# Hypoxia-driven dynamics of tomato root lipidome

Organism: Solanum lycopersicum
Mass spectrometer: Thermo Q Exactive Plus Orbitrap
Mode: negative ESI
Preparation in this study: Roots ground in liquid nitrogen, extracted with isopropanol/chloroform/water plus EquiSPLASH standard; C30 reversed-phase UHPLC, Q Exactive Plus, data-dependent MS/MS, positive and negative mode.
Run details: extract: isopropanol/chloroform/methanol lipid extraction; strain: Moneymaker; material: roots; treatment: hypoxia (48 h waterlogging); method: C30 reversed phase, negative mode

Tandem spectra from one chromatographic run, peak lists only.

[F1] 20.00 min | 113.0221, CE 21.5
68.9942,100

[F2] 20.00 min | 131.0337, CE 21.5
61.0248,4 | 87.0434,14 | 98.9377,5 | 99.9243,49 | 113.9248,100 | 131.0334,7

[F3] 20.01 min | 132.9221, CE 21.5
100.9322,7 | 115.9193,100 | 116.9194,4 | 132.9221,19

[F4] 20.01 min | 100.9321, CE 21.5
83.9287,1 | 100.9321,100

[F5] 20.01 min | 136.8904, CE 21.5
69.9426,5 | 69.9466,24 | 93.0331,12 | 93.0442,5 | 109.8739,3 | 136.8904,100

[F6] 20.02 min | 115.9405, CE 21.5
70.2369,14 | 99.9242,100

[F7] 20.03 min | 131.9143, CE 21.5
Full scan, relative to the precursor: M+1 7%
99.9242,11 | 100.9320,6 | 115.9193,100

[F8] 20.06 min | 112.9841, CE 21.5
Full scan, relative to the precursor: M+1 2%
68.9942,100 | 112.9841,9

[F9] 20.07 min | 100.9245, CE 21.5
70.9729,3 | 70.9771,3 | 100.9245,100

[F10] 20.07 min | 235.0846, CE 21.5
90.9321,50 | 111.1124,33 | 145.0154,62 | 146.9582,72 | 152.0551,30 | 173.0113,48 | 202.9385,100

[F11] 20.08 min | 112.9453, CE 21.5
68.9942,100

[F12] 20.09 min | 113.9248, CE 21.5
68.9942,54 | 69.9976,49 | 97.9298,9 | 113.9248,100

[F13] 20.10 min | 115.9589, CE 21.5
97.9300,6 | 99.9242,100 | 115.9576,5

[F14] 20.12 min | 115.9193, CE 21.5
99.9243,11 | 115.9193,100

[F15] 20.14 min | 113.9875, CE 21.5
59.0487,5 | 68.9942,100 | 69.9975,82 | 70.9405,10 | 97.9298,24 | 113.9875,20

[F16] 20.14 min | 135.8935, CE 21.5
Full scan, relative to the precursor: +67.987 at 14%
64.9885,5 | 74.0643,5 | 93.0334,7 | 135.8934,100

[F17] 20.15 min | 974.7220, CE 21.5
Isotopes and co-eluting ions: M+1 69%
74.8853,3 | 113.8857,4 | 255.2309,18 | 277.2171,29 | 279.2323,20 | 322.8653,4 | 394.7166,3 | 774.9120,3 | 964.5546,4 | 974.7213,100

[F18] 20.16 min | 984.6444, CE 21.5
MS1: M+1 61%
100.9320,14 | 115.9192,45 | 158.9743,100

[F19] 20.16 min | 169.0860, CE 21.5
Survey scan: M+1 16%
52.6648,9 | 67.6103,8 | 71.1107,13 | 71.1176,27 | 71.1214,22 | 77.2181,9 | 81.1300,9 | 95.0451,9 | 125.0959,100 | 169.0860,42

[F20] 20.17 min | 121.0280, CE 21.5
72.0118,3 | 94.0282,3 | 121.0281,100

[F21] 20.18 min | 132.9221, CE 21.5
100.9321,7 | 115.9193,100 | 116.9195,5 | 132.9221,19

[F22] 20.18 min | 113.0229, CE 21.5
68.9942,100

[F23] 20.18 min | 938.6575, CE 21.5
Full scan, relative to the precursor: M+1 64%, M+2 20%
68.9942,10 | 112.9841,100

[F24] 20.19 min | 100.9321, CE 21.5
54.9935,1 | 100.9320,100

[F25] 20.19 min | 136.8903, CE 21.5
93.0331,14 | 93.0443,9 | 136.8904,100

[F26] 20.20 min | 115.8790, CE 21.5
70.5442,16 | 99.9242,100

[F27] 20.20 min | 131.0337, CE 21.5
51.9171,5 | 84.0106,6 | 85.0644,14 | 87.0435,24 | 99.9242,54 | 113.9247,100 | 115.8580,6 | 131.0338,11

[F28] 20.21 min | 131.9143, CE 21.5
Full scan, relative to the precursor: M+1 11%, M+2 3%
70.4439,6 | 99.9243,12 | 100.9320,5 | 115.9193,100

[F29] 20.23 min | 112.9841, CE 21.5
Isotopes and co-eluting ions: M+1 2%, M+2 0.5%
68.9942,100 | 112.9842,10

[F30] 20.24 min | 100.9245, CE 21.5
70.9193,4 | 70.9235,7 | 100.9245,100

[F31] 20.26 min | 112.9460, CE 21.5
68.9942,100

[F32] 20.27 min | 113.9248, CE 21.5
59.0486,4 | 68.9942,92 | 69.9976,99 | 97.9297,10 | 113.9248,100

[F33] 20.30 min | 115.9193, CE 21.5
97.2651,1 | 99.9243,10 | 115.9193,100

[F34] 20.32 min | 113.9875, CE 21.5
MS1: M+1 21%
57.0329,3 | 59.0485,5 | 68.9942,100 | 69.9975,98 | 70.9404,15 | 97.9299,10 | 113.9875,23

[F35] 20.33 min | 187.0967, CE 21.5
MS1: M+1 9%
82.9220,5 | 99.9243,7 | 113.9247,8 | 125.0956,47 | 142.8965,9 | 143.8979,12 | 158.8922,19 | 159.8927,23 | 160.0463,4 | 187.0966,100

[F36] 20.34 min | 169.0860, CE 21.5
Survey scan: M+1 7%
71.0486,8 | 79.9234,8 | 93.1164,9 | 125.0959,100 | 169.0859,39

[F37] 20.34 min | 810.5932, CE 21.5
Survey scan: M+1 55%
100.9323,14 | 115.9193,42 | 158.9743,100

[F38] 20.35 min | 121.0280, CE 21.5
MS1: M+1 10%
50.9705,3 | 94.0985,3 | 121.0281,100

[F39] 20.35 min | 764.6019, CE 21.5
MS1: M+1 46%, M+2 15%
68.9943,13 | 112.9841,100

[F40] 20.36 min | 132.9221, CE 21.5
100.9321,7 | 115.9193,100 | 116.9193,4 | 132.9221,21

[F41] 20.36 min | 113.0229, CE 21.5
68.9942,100

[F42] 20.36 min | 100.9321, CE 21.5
99.9243,37 | 100.9245,42 | 100.9321,100 | 100.9682,1

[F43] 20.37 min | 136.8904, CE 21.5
63.9348,3 | 93.0330,11 | 93.0442,11 | 136.8904,100

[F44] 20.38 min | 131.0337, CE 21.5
85.0644,9 | 87.0437,30 | 99.9244,51 | 113.9247,100 | 131.0341,12

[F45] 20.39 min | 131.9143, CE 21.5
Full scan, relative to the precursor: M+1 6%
99.9243,12 | 100.9321,6 | 115.9193,100

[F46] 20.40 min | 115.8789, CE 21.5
70.1869,19 | 99.9243,100

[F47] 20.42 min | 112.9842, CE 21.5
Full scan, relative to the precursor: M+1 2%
68.9942,100 | 112.9842,11

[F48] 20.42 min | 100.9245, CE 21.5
69.9452,12 | 100.9245,100

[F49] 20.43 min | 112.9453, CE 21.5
68.9942,100

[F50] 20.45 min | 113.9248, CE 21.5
59.0486,2 | 68.9942,55 | 69.9976,50 | 97.9299,11 | 113.9248,100

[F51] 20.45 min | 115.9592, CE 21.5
69.5411,27 | 99.9243,100

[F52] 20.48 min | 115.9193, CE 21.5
70.5347,3 | 99.9243,11 | 115.9193,100

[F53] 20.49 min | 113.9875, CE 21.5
59.0485,3 | 68.9942,100 | 69.9976,82 | 70.9377,4 | 70.9418,10 | 97.9298,20 | 113.9876,18

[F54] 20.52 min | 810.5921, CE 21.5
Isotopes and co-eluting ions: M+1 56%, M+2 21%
100.9321,13 | 115.9192,41 | 158.9743,100

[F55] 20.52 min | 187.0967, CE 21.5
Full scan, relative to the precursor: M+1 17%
98.9379,5 | 99.9242,12 | 113.9250,11 | 115.9190,6 | 125.0959,42 | 142.8972,20 | 143.8977,18 | 158.8920,23 | 159.8929,35 | 187.0967,100

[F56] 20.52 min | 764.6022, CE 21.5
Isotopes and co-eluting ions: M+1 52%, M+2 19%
68.9941,9 | 112.9842,100

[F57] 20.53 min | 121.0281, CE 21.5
84.9123,4 | 94.0280,4 | 95.0477,3 | 113.8449,4 | 121.0281,100

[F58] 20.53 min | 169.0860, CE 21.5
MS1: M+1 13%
70.9727,45 | 125.0958,100 | 161.7964,8 | 163.1710,8 | 169.0857,42

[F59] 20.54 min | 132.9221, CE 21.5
100.9321,8 | 115.9193,100 | 116.9193,4 | 132.9221,19

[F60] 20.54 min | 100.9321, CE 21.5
99.9243,31 | 100.9245,37 | 100.9321,100 | 100.9638,1

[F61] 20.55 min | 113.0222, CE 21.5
68.9942,100

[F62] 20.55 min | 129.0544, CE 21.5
51.2870,32 | 64.1564,26 | 69.0628,24 | 71.1090,34 | 71.1153,100 | 71.1195,75 | 71.1228,35 | 99.9242,69 | 108.9716,31

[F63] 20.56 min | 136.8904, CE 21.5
93.0329,9 | 93.0444,4 | 136.8905,100

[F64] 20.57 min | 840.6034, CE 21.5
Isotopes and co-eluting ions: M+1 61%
100.9321,14 | 115.9193,38 | 158.9744,100

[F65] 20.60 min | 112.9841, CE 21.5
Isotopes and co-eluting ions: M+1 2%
68.9942,100 | 112.9842,10

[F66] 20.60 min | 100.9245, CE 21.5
83.9295,1 | 100.9245,100

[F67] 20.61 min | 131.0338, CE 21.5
72.9097,5 | 87.0437,11 | 98.9378,7 | 99.9242,47 | 113.9248,100 | 131.0337,6

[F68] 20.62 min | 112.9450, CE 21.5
68.9942,100

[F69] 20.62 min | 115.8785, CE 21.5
97.9300,5 | 99.9243,100 | 115.8765,5

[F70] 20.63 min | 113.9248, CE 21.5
59.0487,3 | 68.9942,61 | 69.9975,54 | 97.9299,10 | 113.9248,100

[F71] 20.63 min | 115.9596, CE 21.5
99.9242,100 | 115.9617,6

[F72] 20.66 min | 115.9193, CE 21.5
97.9297,1 | 99.9243,11 | 115.9193,100

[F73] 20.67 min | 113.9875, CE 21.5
68.9942,100 | 69.9976,86 | 70.9401,13 | 97.9299,16 | 113.9876,12

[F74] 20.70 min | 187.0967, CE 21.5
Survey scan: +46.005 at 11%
99.9245,7 | 113.9250,8 | 116.9273,5 | 120.8990,4 | 125.0959,32 | 142.8973,9 | 143.8975,8 | 158.8921,13 | 159.8930,17 | 187.0967,100

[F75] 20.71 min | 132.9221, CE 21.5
100.9321,7 | 115.9193,100 | 116.9195,4 | 132.9221,21

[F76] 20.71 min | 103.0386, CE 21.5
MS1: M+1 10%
57.0330,100 | 59.0487,22 | 100.9245,44 | 103.0385,27

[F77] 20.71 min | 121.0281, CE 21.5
54.9605,4 | 77.9239,3 | 104.0613,4 | 117.8881,4 | 121.0281,100

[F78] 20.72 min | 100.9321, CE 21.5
97.2664,2 | 100.9321,100

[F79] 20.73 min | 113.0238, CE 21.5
68.9942,100

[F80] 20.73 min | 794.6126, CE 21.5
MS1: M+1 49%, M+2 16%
68.9942,11 | 112.9841,100

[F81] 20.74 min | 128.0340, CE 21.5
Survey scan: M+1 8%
85.0279,14 | 99.9250,10 | 115.0894,10 | 128.0340,100

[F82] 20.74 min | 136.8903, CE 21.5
93.0330,17 | 93.0441,9 | 136.8904,100

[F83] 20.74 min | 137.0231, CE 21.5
70.9737,65 | 93.0330,100 | 93.0443,49 | 137.0234,88

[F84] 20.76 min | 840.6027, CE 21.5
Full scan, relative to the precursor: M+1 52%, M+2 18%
100.9321,16 | 115.9193,41 | 158.9743,100

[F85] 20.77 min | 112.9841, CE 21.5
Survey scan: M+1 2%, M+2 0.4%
68.9942,100 | 112.9841,10

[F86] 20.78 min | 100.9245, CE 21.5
99.9243,37 | 100.8969,1 | 100.9030,1 | 100.9245,41 | 100.9321,100 | 100.9646,1

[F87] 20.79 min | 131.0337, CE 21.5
85.0643,9 | 86.0716,9 | 87.0437,51 | 99.9242,61 | 113.9248,100 | 131.0339,14

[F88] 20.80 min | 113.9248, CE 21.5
68.9942,82 | 69.9975,74 | 97.9297,11 | 113.9248,100

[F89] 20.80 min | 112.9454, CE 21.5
68.9942,100

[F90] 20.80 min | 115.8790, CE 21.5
71.1165,10 | 99.9242,100

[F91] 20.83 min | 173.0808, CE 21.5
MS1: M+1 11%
77.9270,4 | 99.9244,17 | 111.0802,57 | 115.9191,10 | 116.9274,14 | 149.1076,5 | 173.0806,100

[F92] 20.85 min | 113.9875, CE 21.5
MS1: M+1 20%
59.0487,6 | 68.9942,100 | 69.9975,84 | 70.9408,11 | 97.9300,12 | 113.9875,20

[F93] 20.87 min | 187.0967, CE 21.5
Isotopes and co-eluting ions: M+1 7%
64.0164,3 | 69.9931,3 | 99.9242,3 | 113.9251,7 | 125.0958,53 | 143.8977,5 | 158.8916,7 | 159.8927,11 | 181.1984,3 | 187.0967,100

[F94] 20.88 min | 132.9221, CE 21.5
100.9321,6 | 115.9193,100 | 116.9194,4 | 132.9221,20

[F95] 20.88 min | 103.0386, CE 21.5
55.9854,14 | 57.0330,100 | 59.0486,29 | 100.9246,30 | 103.0384,29

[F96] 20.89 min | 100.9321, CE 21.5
99.9243,35 | 100.8961,1 | 100.9025,1 | 100.9245,36 | 100.9321,100 | 101.1271,1

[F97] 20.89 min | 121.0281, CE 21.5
55.3578,3 | 56.4398,3 | 69.1935,3 | 70.8087,13 | 79.1919,3 | 121.0281,100

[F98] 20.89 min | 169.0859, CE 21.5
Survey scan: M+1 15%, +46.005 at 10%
54.9673,8 | 80.9250,8 | 125.0957,100 | 126.0982,9 | 169.0862,40

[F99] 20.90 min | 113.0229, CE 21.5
68.9942,100

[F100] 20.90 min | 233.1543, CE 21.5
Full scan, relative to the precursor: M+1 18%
58.4613,1 | 64.3171,1 | 65.1933,2 | 70.4104,11 | 105.9972,2 | 120.7110,2 | 125.5858,2 | 201.9401,2 | 233.1542,100

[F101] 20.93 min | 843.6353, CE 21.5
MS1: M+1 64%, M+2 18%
158.9003,46 | 203.1012,46 | 219.1865,100 | 219.2039,49 | 270.1534,47 | 326.0894,53 | 333.2957,45

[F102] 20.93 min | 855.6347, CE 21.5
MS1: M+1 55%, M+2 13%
70.9705,35 | 70.9747,76 | 93.0372,24 | 105.0486,21 | 120.8588,26 | 279.2336,42 | 479.7779,25 | 637.0793,23 | 855.6290,100

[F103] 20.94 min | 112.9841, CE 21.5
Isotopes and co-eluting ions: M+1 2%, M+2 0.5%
68.9942,100 | 112.9842,10

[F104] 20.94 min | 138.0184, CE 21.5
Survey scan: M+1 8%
60.8939,4 | 108.0201,8 | 138.0183,100

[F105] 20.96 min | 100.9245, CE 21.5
88.0693,2 | 100.9245,100

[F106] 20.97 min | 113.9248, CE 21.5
59.0487,3 | 68.9942,100 | 69.9925,19 | 69.9976,87 | 97.9297,13 | 113.9248,100

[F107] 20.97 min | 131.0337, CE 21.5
87.0435,41 | 99.9244,50 | 113.9250,100 | 120.8847,8 | 131.0336,19

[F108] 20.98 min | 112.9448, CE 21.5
68.9942,100

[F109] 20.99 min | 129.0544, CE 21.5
73.0419,61 | 91.8698,55 | 99.9243,100 | 129.0544,96

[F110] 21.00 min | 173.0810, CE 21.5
59.0122,7 | 99.9244,13 | 100.9320,7 | 111.0800,61 | 115.9191,12 | 116.9273,15 | 129.0913,8 | 173.0808,100

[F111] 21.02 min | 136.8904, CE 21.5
70.0002,48 | 93.0330,27 | 93.0441,6 | 136.8904,100

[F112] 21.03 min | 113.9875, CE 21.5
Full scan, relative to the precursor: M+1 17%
57.0330,3 | 68.9942,100 | 69.9975,78 | 70.9403,11 | 97.9299,12 | 113.9877,17

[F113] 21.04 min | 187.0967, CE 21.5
113.9246,5 | 125.0958,46 | 142.8973,4 | 143.8976,10 | 158.8918,14 | 159.8927,14 | 187.0967,100

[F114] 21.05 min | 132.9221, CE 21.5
100.9321,7 | 115.9193,100 | 116.9195,4 | 132.9221,20

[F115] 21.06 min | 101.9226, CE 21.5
57.0330,5 | 99.9243,100 | 101.9226,69

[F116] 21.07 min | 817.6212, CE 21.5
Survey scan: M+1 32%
60.0076,77 | 64.9324,77 | 193.9864,91 | 530.1389,88 | 650.6790,100

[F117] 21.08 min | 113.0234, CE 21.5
68.9942,100

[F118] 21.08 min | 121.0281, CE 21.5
54.6569,3 | 59.3763,3 | 69.5273,44 | 97.2687,4 | 109.5483,3 | 121.0281,100
